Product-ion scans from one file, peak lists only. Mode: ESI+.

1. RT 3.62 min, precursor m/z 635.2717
138.0919   100, 120.0807   52

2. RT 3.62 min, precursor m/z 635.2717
635.2670   100

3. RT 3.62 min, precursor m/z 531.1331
531.1331   100, 529.1175   2, 512.1014   2, 511.0996   6, 498.1763   2, 495.1495   2, 494.1457   7, 468.1303   4, 452.1092   3, 451.1033   4, 435.1082   4, 403.0656   2, 402.0650   11, 365.0585   2, 365.0559   2, 364.0573   12, 363.0578   61, 355.0692   2, 325.0504   6, 324.0508   57, 295.2160   5, 295.1467   6, 295.1368   2, 294.0493   3, 287.0632   9, 285.0426   4, 267.1495   5, 241.1340   9

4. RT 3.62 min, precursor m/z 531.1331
453.1189   46, 411.1078   7, 343.0819   49, 317.0659   6, 313.0711   12, 301.0714   9, 271.0599   4, 259.0601   3, 221.0448   4, 207.0649   6, 203.0343   5, 191.0342   56, 165.0550   10, 163.0393   11, 147.0444   12, 139.0394   2, 137.0237   14, 123.0442   24, 92.0298   2, 79.0219   100, 63.9986   5

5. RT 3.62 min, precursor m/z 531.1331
453.1187   75, 435.1086   4, 411.1090   14, 343.0823   27, 317.0663   15, 313.0713   36, 301.0712   81, 271.0615   8, 259.0611   13, 241.0490   3, 207.0657   10, 191.0343   100, 165.0550   12, 165.0190   4, 163.0393   29, 147.0446   14, 139.0387   3, 137.0237   38, 135.0447   4, 123.0444   36, 92.0302   6, 79.0219   71

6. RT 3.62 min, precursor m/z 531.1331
453.1185   53, 411.1066   7, 343.0818   51, 317.0659   5, 313.0708   11, 301.0714   12, 271.0616   3, 259.0612   4, 233.0449   3, 221.0446   4, 207.0656   8, 203.0349   5, 191.0342   59, 179.0341   3, 165.0556   9, 163.0391   13, 147.0444   12, 139.0395   3, 137.0238   13, 123.0442   28, 92.0285   2, 79.0219   100, 63.9985   4, 61.0114   2

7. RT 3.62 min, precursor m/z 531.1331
453.1190   72, 411.1059   12, 343.0814   22, 317.0660   13, 313.0714   31, 301.0714   55, 271.0616   4, 259.0605   6, 207.0664   9, 191.0342   100, 165.0554   9, 163.0394   30, 147.0444   12, 137.0238   31, 123.0443   34, 79.0219   68

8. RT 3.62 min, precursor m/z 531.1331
453.1182   69, 343.0826   49, 313.0723   15, 301.0721   21, 191.0343   82, 163.0392   14, 147.0447   12, 137.0236   27, 123.0442   36, 79.0219   100

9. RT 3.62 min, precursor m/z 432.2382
432.2382   100, 214.1592   22

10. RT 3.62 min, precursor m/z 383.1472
383.1470   100

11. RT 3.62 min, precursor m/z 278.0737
278.0739   100

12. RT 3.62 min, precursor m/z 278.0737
224.0617   100, 92.0284   79, 79.0217   82

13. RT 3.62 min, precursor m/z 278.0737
224.0609   100, 79.0218   66

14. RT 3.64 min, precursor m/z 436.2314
436.2328   100, 291.1953   18, 289.2007   40

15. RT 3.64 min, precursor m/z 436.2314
436.2308   100, 116.0704   81, 98.0603   46

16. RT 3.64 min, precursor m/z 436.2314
436.2351   100, 116.0702   95, 98.0601   75, 92.0278   43

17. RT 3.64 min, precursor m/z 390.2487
175.1473   100, 133.1012   24, 119.0853   34, 92.0273   34

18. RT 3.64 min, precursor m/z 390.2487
175.1485   100, 133.1015   26, 119.0857   28

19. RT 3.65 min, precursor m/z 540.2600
321.0484   50, 92.0273   100

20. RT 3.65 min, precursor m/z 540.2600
321.0482   100

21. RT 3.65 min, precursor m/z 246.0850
246.0850   100

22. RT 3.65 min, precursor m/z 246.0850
216.0828   28, 185.9644   100, 180.9845   30, 167.9541   26, 152.9307   22, 134.9199   22, 92.0262   52, 84.9602   33

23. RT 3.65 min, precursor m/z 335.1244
335.1245   100, 266.5984   30, 246.0850   79

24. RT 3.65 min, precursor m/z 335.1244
335.1217   74, 150.0557   86, 92.0283   75, 69.0705   100

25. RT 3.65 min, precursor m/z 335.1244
335.1237   78, 317.1139   56, 150.0553   80, 92.0270   69, 69.0705   100

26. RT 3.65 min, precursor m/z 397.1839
397.1834   100

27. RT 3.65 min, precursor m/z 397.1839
397.1836   100, 92.0264   9

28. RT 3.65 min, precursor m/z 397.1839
397.1843   100, 337.1624   19

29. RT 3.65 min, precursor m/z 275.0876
275.0876   78, 254.1469   16, 253.1434   100, 249.1482   15, 247.1538   10, 236.0810   23

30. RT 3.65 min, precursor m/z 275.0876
236.0797   51, 215.9549   18, 214.0854   21, 213.9588   19, 196.9504   31, 195.9482   25, 151.9588   20, 92.0313   18, 92.0251   39, 90.9476   18, 79.0216   100

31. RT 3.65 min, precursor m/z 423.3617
423.3609   100, 92.0257   81

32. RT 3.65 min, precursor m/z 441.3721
441.3712   82, 92.0263   100

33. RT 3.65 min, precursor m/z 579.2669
579.2670   75, 541.2628   9, 540.2599   51, 519.3859   12, 442.3760   17, 441.3723   37, 425.3698   6, 424.3647   34, 423.3617   100, 406.3538   10, 405.3512   30

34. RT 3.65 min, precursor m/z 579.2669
432.2271   69, 321.0483   100

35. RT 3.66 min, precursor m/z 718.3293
718.3294   15, 684.2855   3, 683.2829   8, 682.2796   35, 681.2764   100, 449.1440   5, 448.1431   10, 409.1352   15, 329.1397   11

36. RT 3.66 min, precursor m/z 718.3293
211.0609   65, 209.1533   100, 97.0289   81

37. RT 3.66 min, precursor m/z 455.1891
455.1880   100

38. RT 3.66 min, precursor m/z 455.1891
455.1858   100

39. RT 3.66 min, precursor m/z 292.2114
101.0030   100, 79.0216   77

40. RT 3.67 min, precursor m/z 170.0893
170.0893   100

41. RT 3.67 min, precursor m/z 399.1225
399.1225   100, 327.2169   40

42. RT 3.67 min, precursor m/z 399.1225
360.1130   100, 163.0392   91, 97.0287   73

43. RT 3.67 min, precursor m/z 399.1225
360.1160   100, 163.0390   100

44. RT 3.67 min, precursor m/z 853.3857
853.3857   100, 485.1766   24

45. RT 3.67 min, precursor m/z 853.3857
265.1440   100, 247.1337   43, 92.0302   37

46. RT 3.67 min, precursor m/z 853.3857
265.1431   100, 247.1333   68, 219.1380   41

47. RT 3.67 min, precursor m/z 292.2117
292.2117   63, 270.1392   12, 269.1364   100

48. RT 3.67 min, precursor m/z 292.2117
101.0032   100, 92.0302   90

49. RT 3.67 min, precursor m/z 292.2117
101.0032   100, 79.0214   61

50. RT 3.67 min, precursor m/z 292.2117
101.0036   89, 92.0290   100, 79.0221   45

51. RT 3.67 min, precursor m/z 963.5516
963.5516   56, 270.1392   12, 269.1364   100
